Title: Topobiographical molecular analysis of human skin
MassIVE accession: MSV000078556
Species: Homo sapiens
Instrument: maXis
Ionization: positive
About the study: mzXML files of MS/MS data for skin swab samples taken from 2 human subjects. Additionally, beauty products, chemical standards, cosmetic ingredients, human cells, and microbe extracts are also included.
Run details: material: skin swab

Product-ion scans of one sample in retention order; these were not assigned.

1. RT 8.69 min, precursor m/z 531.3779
<120.9658, 7> <143.0854, 2> <149.0958, 4>
<171.0975, 7> <172.1096, 2> <193.1150, 3>
<251.0705, 4> <265.0796, 3> <493.3866, 18>
<494.3924, 13> <495.3893, 5> <529.2870, 3>
<529.3738, 3> <531.3763, 100>

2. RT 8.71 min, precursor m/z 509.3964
<98.9829, 17> <131.1063, 29> <141.1615, 14>
<145.1198, 6> <146.1247, 6> <229.0833, 15>
<239.1404, 19> <243.0978, 28> <369.2380, 48>
<370.2357, 8> <379.2957, 18> <380.2904, 6>
<383.2525, 32> <509.3954, 100>

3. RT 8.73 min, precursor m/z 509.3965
<98.9836, 24> <131.1052, 37> <141.1620, 23>
<145.1207, 16> <229.0835, 11> <239.1397, 28>
<240.1457, 8> <243.0979, 44> <369.2394, 41>
<370.2430, 8> <379.2939, 21> <383.2539, 30>
<384.2604, 13> <509.3960, 100>

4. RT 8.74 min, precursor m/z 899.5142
<105.0328, 7> <129.0543, 4> <175.0133, 9>
<177.0898, 6> <178.0990, 4> <356.2888, 3>
<441.3118, 4> <442.3133, 5> <463.2941, 7>
<523.3221, 7> <545.2330, 5> <745.3299, 5>
<777.4664, 3> <899.5116, 100>

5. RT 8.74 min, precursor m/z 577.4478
<141.1158, 48> <173.1529, 50> <195.1404, 35>
<298.7360, 35> <299.2370, 30> <327.7582, 30>
<341.2687, 53> <365.1335, 29> <563.4134, 46>
<564.4128, 32> <568.9324, 94> <569.4333, 100>
<569.9404, 45> <575.4318, 42>

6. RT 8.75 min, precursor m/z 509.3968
<98.9838, 17> <131.1050, 51> <141.1629, 14>
<145.1225, 16> <229.0827, 9> <239.1388, 38>
<243.0983, 22> <369.2393, 56> <370.2416, 12>
<379.2930, 14> <380.2967, 8> <383.2535, 15>
<507.3651, 10> <509.3949, 100>

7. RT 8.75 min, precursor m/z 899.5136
<105.0322, 6> <111.0422, 8> <175.0148, 13>
<177.0895, 19> <369.1504, 5> <423.1860, 7>
<441.3119, 14> <463.2958, 9> <477.3095, 7>
<577.3699, 6> <599.2802, 5> <777.4659, 6>
<896.5568, 7> <899.5121, 100>

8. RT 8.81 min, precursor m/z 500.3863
<105.0350, 5> <141.1645, 3> <157.0068, 3>
<175.0143, 100> <176.0172, 6> <177.0207, 4>
<193.0256, 11> <315.1709, 27> <316.1729, 7>
<377.2022, 3> <455.3252, 10> <456.3299, 6>
<500.3816, 3>

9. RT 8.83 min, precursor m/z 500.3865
<175.0143, 100> <176.0169, 11> <193.0263, 3>
<199.0560, 4> <315.1711, 42> <316.1755, 8>
<455.3291, 18> <456.3340, 5> <457.3274, 3>
<461.3183, 3>

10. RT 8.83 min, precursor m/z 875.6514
<196.9949, 5> <337.1549, 3> <421.3273, 100>
<422.3302, 28> <423.3326, 7> <427.2770, 3>
<477.3084, 23> <478.3124, 10> <479.3188, 4>
<875.6622, 4>

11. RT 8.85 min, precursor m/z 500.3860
<175.0141, 100> <176.0193, 10> <177.0901, 5>
<193.0249, 13> <315.1699, 36> <316.1725, 10>
<317.1775, 4> <455.3275, 16> <456.3384, 5>
<461.3111, 4>

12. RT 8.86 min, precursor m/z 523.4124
<131.1057, 8> <145.1198, 27> <146.1250, 6>
<243.0983, 100> <244.1022, 9> <257.1567, 6>
<383.2542, 98> <384.2611, 18> <385.2588, 9>
<478.3167, 13> <479.3152, 18> <520.4041, 11>
<521.2087, 22> <523.4121, 82>

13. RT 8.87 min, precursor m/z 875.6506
<149.0232, 3> <175.0136, 8> <196.9945, 4>
<315.1751, 4> <337.1553, 5> <421.3272, 100>
<422.3288, 26> <423.3343, 4> <477.3107, 27>
<478.3138, 7> <479.3152, 3> <872.6104, 3>

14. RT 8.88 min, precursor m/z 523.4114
<98.9834, 13> <131.1059, 5> <145.1212, 26>
<187.0372, 5> <199.1464, 5> <243.0982, 100>
<244.0996, 13> <315.1692, 5> <383.2538, 95>
<384.2575, 19> <479.3148, 20> <480.3141, 4>
<521.2119, 22> <523.4113, 83>

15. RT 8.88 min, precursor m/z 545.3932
<105.0330, 2> <177.0923, 2> <185.1141, 10>
<217.1458, 3> <265.0823, 7> <266.0814, 3>
<310.9052, 3> <477.3045, 3> <477.5092, 3>
<478.3178, 3> <508.3927, 2> <526.4105, 3>
<543.3969, 2> <545.3911, 100>

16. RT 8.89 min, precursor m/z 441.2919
<111.1172, 6> <160.0155, 5> <175.0158, 11>
<213.0694, 8> <231.0580, 7> <263.1144, 6>
<298.9138, 6> <299.1754, 81> <300.1774, 15>
<382.3084, 6> <388.8945, 5> <421.3615, 6>
<422.3439, 6> <441.2934, 100>

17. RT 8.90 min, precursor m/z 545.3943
<120.9651, 3> <158.0698, 2> <185.1151, 11>
<231.1728, 2> <265.0801, 13> <315.1685, 3>
<346.9183, 2> <405.2307, 5> <406.2380, 2>
<477.3082, 9> <478.3120, 3> <511.4358, 2>
<543.3758, 3> <545.3930, 100>

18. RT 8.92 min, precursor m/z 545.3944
<143.0854, 1> <149.0173, 1> <185.1138, 14>
<186.1191, 2> <201.0241, 1> <249.1413, 1>
<265.0796, 7> <266.0879, 1> <405.2323, 2>
<477.3108, 5> <526.4166, 2> <543.3840, 3>
<543.8839, 1> <545.3920, 100>

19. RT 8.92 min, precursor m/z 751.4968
<121.0979, 8> <139.0781, 9> <247.2307, 8>
<293.1961, 10> <311.2928, 15> <312.1921, 12>
<322.9088, 9> <331.7318, 9> <337.1031, 42>
<337.2989, 9> <338.1057, 11> <441.2912, 13>
<749.5795, 9> <751.4962, 100>

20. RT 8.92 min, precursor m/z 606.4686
<115.1129, 5> <117.0911, 10> <173.1521, 17>
<174.1544, 5> <225.0752, 10> <270.2211, 6>
<493.2766, 12> <494.2777, 6> <597.9537, 20>
<598.4536, 23> <598.9576, 10> <600.4307, 11>
<600.9363, 9> <606.4655, 100>

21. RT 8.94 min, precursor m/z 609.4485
<117.0886, 19> <173.1528, 20> <174.1544, 21>
<233.1759, 19> <441.2938, 17> <597.9504, 22>
<598.4482, 36> <600.4318, 21> <606.4037, 90>
<606.4637, 61> <606.9684, 100> <607.4142, 51>
<607.4684, 50> <609.4468, 95>

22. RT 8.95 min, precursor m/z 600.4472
<129.0550, 19> <133.0644, 26> <161.0592, 27>
<189.0516, 11> <201.1111, 14> <207.0642, 20>
<225.0739, 67> <281.1371, 39> <299.1476, 70>
<300.1512, 12> <327.2515, 23> <411.2724, 100>
<412.2741, 17> <523.3985, 17>

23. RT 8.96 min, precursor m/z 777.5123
<173.1510, 9> <201.1105, 4> <231.1918, 6>
<233.1733, 7> <270.2177, 4> <289.2329, 7>
<298.7405, 4> <323.1866, 5> <337.3123, 3>
<347.2706, 4> <402.2131, 4> <772.5859, 7>
<774.5153, 5> <777.5111, 100>

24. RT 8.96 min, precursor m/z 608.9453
<177.0847, 12> <225.0741, 51> <433.2485, 15>
<493.2769, 18> <545.3814, 12> <546.3839, 18>
<597.9584, 17> <599.4576, 12> <605.4014, 100>
<606.4030, 92> <606.4630, 56> <606.9656, 54>
<607.4141, 76> <608.9429, 78>

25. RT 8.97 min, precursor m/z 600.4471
<129.0528, 21> <133.0631, 19> <161.0598, 15>
<177.0908, 18> <189.0533, 16> <207.0641, 20>
<225.0745, 90> <255.1921, 22> <281.1386, 21>
<299.1473, 100> <327.2525, 41> <411.2724, 70>
<412.2751, 22> <523.3988, 20>

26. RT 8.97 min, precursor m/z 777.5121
<173.1544, 23> <231.1943, 19> <232.1948, 10>
<269.7227, 17> <289.2323, 9> <298.7394, 10>
<325.1977, 10> <327.7561, 13> <401.2112, 9>
<420.2359, 10> <463.3699, 9> <737.4929, 10>
<772.0799, 11> <777.5085, 100>

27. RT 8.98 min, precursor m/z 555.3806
<105.0331, 15> <106.0358, 4> <123.0454, 3>
<177.0902, 100> <178.0939, 16> <179.0891, 4>

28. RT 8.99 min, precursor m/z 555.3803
<105.0321, 17> <106.0364, 4> <123.0433, 7>
<177.0895, 100> <178.0926, 16> <294.7623, 3>
<523.3942, 4> <553.4514, 3>

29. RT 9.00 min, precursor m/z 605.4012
<105.0330, 7> <108.0930, 9> <111.0418, 8>
<117.0498, 8> <133.0642, 12> <141.1116, 10>
<173.1509, 10> <175.0239, 7> <241.1848, 8>
<313.2380, 8> <436.8669, 8> <602.4328, 19>
<603.4492, 16> <605.4009, 100>

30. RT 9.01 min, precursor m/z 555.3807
<105.0322, 17> <123.0426, 5> <177.0901, 100>
<178.0934, 15> <179.0932, 3>

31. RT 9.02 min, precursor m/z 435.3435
<113.1340, 8> <125.1280, 9> <145.0757, 6>
<151.0287, 8> <155.1770, 13> <169.1947, 9>
<183.2107, 7> <225.2599, 8> <231.0036, 11>
<283.2963, 8> <365.1311, 8> <433.1556, 10>
<433.2530, 16> <435.3395, 100>

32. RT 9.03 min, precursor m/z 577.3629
<105.0342, 8> <123.0416, 5> <177.0889, 14>
<178.0950, 6> <280.1245, 3> <297.0488, 4>
<298.0723, 4> <338.2013, 4> <395.3813, 3>
<441.3016, 3> <491.3247, 6> <563.4609, 4>
<575.3829, 4> <577.3611, 100>

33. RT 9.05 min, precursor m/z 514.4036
<109.0628, 10> <125.0535, 10> <153.0529, 14>
<175.0135, 100> <177.0900, 21> <181.0493, 30>
<199.0598, 30> <255.1210, 73> <256.1272, 13>
<315.1712, 26> <329.1839, 24> <367.2480, 14>
<469.3428, 21> <477.3071, 18>

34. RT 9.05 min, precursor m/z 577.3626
<105.0332, 12> <141.0570, 4> <175.1476, 4>
<177.0893, 13> <178.0910, 6> <184.8911, 4>
<261.0996, 4> <263.1113, 4> <264.1261, 6>
<282.1235, 7> <365.3082, 5> <441.2958, 7>
<469.3336, 4> <577.3613, 100>

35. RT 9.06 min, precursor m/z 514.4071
<109.0643, 14> <175.0145, 75> <177.0894, 20>
<181.0486, 44> <199.0582, 49> <200.0627, 8>
<255.1219, 100> <256.1240, 14> <315.1708, 18>
<316.1727, 10> <329.1879, 18> <367.2473, 15>
<469.3409, 16> <477.3082, 8>

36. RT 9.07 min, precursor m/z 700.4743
<105.0323, 7> <228.1376, 10> <229.1248, 8>
<246.1453, 9> <256.1292, 7> <274.1402, 9>
<309.2800, 14> <310.2792, 6> <321.1549, 7>
<377.2079, 8> <395.2227, 7> <416.1975, 10>
<507.3446, 7> <700.4767, 100>

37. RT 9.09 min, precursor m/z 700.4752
<131.0931, 5> <201.1240, 7> <228.1395, 11>
<233.0744, 5> <246.1514, 5> <274.1431, 11>
<309.2762, 14> <353.1599, 6> <416.2041, 6>
<458.2231, 6> <528.3289, 5> <683.5070, 5>
<697.5233, 7> <700.4753, 100>

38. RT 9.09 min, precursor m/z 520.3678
<98.9816, 15> <108.0929, 13> <109.1040, 13>
<145.1196, 19> <177.0909, 18> <243.0960, 35>
<251.0482, 28> <363.1749, 15> <383.2538, 56>
<475.3178, 11> <477.3064, 26> <478.3043, 38>
<503.3259, 11> <520.3655, 100>

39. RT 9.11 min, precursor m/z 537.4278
<101.0973, 7> <135.0214, 6> <139.1156, 6>
<145.0996, 9> <145.1227, 16> <243.0981, 40>
<244.0970, 7> <383.2528, 59> <384.2528, 23>
<397.2690, 54> <398.2729, 7> <519.4604, 7>
<535.3958, 8> <537.4261, 100>

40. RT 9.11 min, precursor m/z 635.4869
<115.1116, 12> <117.0878, 12> <173.1524, 13>
<175.1333, 8> <269.7180, 8> <298.7348, 7>
<626.9762, 23> <627.4747, 13> <627.9769, 7>
<629.4489, 7> <629.9529, 9> <630.4501, 7>
<633.4323, 13> <635.4836, 100>

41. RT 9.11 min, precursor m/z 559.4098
<105.0322, 9> <112.0854, 7> <141.1125, 13>
<177.0903, 10> <185.1141, 10> <201.1077, 12>
<265.0797, 18> <266.0897, 7> <273.1665, 10>
<339.3215, 33> <340.3284, 9> <539.4161, 7>
<557.4110, 6> <559.4078, 100>

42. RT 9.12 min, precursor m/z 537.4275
<98.9843, 4> <145.1224, 20> <209.1152, 5>
<239.1601, 9> <243.0985, 60> <244.1005, 6>
<383.2536, 41> <384.2584, 7> <397.2697, 28>
<398.2733, 10> <493.3350, 5> <523.4202, 4>
<535.3736, 4> <537.4274, 100>

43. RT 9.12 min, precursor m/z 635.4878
<115.1107, 34> <117.0891, 59> <173.1534, 100>
<174.1535, 26> <211.0945, 21> <365.1326, 21>
<509.3112, 20> <617.4507, 20> <626.9765, 78>
<627.4747, 89> <627.9748, 26> <629.4574, 27>
<629.9527, 31> <633.4333, 30>

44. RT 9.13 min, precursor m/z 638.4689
<115.1122, 12> <173.1515, 17> <174.1539, 9>
<231.1920, 6> <233.1737, 6> <269.7191, 9>
<298.7368, 7> <626.9786, 18> <627.4754, 11>
<627.9803, 7> <635.4504, 99> <635.9893, 62>
<636.4525, 86> <638.4673, 100>

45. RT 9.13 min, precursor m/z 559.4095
<177.0907, 15> <185.1137, 9> <201.1088, 5>
<208.1216, 4> <209.1151, 6> <265.0831, 13>
<273.1688, 5> <339.3239, 11> <365.1385, 4>
<521.4171, 7> <522.4185, 4> <539.4157, 6>
<557.4188, 5> <559.4089, 100>

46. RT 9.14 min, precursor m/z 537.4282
<98.9831, 13> <111.0816, 7> <119.0848, 7>
<145.1207, 32> <163.1094, 7> <177.0904, 9>
<221.1523, 9> <240.1641, 7> <243.0977, 69>
<383.2526, 51> <384.2620, 18> <397.2720, 36>
<398.2713, 9> <537.4274, 100>

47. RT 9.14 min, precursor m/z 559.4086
<111.1152, 4> <132.0944, 4> <142.1145, 3>
<177.0908, 7> <178.0932, 5> <185.1148, 8>
<191.1089, 4> <209.1134, 6> <265.0777, 7>
<327.2607, 4> <491.3151, 4> <522.4238, 4>
<557.4194, 4> <559.4081, 100>

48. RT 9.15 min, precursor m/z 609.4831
<112.0871, 21> <141.1131, 67> <147.1159, 19>
<174.1246, 20> <177.1272, 21> <202.1190, 23>
<204.1359, 26> <276.1217, 99> <277.1261, 31>
<294.1333, 57> <295.1361, 27> <350.1960, 100>
<351.1983, 27> <406.2585, 33>

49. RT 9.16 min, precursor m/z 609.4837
<105.0685, 17> <121.0647, 17> <141.1120, 80>
<150.0910, 22> <175.0142, 23> <202.1228, 40>
<276.1220, 68> <277.1239, 23> <294.1321, 93>
<350.1942, 100> <351.1974, 44> <406.2579, 24>
<577.4468, 16> <595.4509, 25>

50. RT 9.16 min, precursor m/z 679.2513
<205.1342, 4> <279.1315, 5> <283.2559, 7>
<323.2904, 4> <337.1039, 59> <338.1064, 14>
<339.1107, 7> <365.1342, 100> <366.1386, 20>
<383.1441, 4> <391.2614, 5> <465.3297, 6>
<677.4292, 7> <677.4994, 8>

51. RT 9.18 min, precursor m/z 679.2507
<177.1371, 4> <185.1363, 6> <279.1349, 5>
<283.2637, 6> <297.1389, 6> <337.1032, 41>
<338.1055, 9> <339.1104, 6> <365.1345, 100>
<366.1377, 29> <367.1387, 5> <391.2553, 6>
<521.3922, 5> <677.4180, 5>

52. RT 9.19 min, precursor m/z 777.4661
<105.0343, 11> <141.1160, 8> <175.0134, 10>
<177.0891, 13> <183.1031, 6> <261.1170, 8>
<351.2061, 7> <377.1977, 9> <399.1758, 8>
<400.1792, 8> <417.1900, 29> <418.1906, 14>
<757.5011, 8> <777.4679, 100>

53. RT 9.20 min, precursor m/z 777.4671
<105.0326, 7> <175.0132, 12> <177.0916, 17>
<178.0928, 10> <255.1567, 7> <261.1151, 7>
<377.1956, 15> <399.1794, 12> <417.1913, 23>
<418.1888, 11> <450.3577, 9> <497.1572, 15>
<637.3156, 8> <777.4671, 100>

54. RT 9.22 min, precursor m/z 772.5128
<105.0326, 43> <111.0414, 9> <177.0899, 86>
<201.1103, 12> <337.1021, 10> <377.1934, 100>
<378.1978, 32> <379.1892, 8> <399.1762, 15>
<417.1855, 14> <615.3237, 11> <755.4829, 56>
<756.4890, 20> <757.4959, 12>

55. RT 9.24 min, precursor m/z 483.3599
<139.0735, 8> <141.1122, 18> <175.0134, 100>
<176.0183, 13> <177.0876, 7> <179.9851, 7>
<193.0321, 7> <218.9160, 6> <239.1483, 8>
<283.1750, 7> <315.1759, 12> <362.2103, 8>
<465.3812, 7> <481.8114, 8>

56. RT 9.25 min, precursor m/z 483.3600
<98.9816, 6> <113.0917, 6> <141.1144, 13>
<165.0875, 6> <175.0151, 100> <175.1634, 8>
<176.0158, 14> <193.0266, 8> <210.1110, 7>
<211.0920, 8> <329.1893, 10> <463.3959, 8>
<481.2704, 6> <483.3606, 10>

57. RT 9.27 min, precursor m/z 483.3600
<129.0095, 6> <141.1118, 18> <174.9109, 7>
<175.0148, 100> <177.0858, 7> <193.0231, 10>
<315.1738, 6> <343.2044, 12> <357.2802, 9>
<437.3658, 6> <445.3307, 6> <463.3776, 7>
<480.3854, 6> <481.2704, 9>

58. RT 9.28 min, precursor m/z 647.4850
<173.1536, 7> <189.1187, 5> <226.9514, 5>
<242.1956, 5> <260.1206, 5> <299.2477, 6>
<323.2912, 8> <335.2172, 11> <337.1052, 35>
<338.1050, 7> <349.2032, 5> <563.4846, 5>
<644.4640, 7> <647.4860, 100>

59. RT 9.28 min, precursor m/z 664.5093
<115.1120, 7> <117.0907, 7> <173.1522, 16>
<174.1537, 7> <175.1315, 8> <233.1733, 8>
<365.1338, 16> <366.1370, 8> <439.2013, 7>
<655.9957, 19> <660.5155, 6> <661.4714, 6>
<662.4771, 9> <664.5079, 100>

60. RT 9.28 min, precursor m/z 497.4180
<175.0131, 47> <177.0908, 9> <181.0508, 8>
<241.1385, 8> <261.1092, 8> <299.3093, 8>
<312.2869, 8> <315.1628, 7> <328.0666, 10>
<329.1815, 11> <451.7814, 8> <477.4355, 13>
<479.3906, 10> <497.4140, 100>
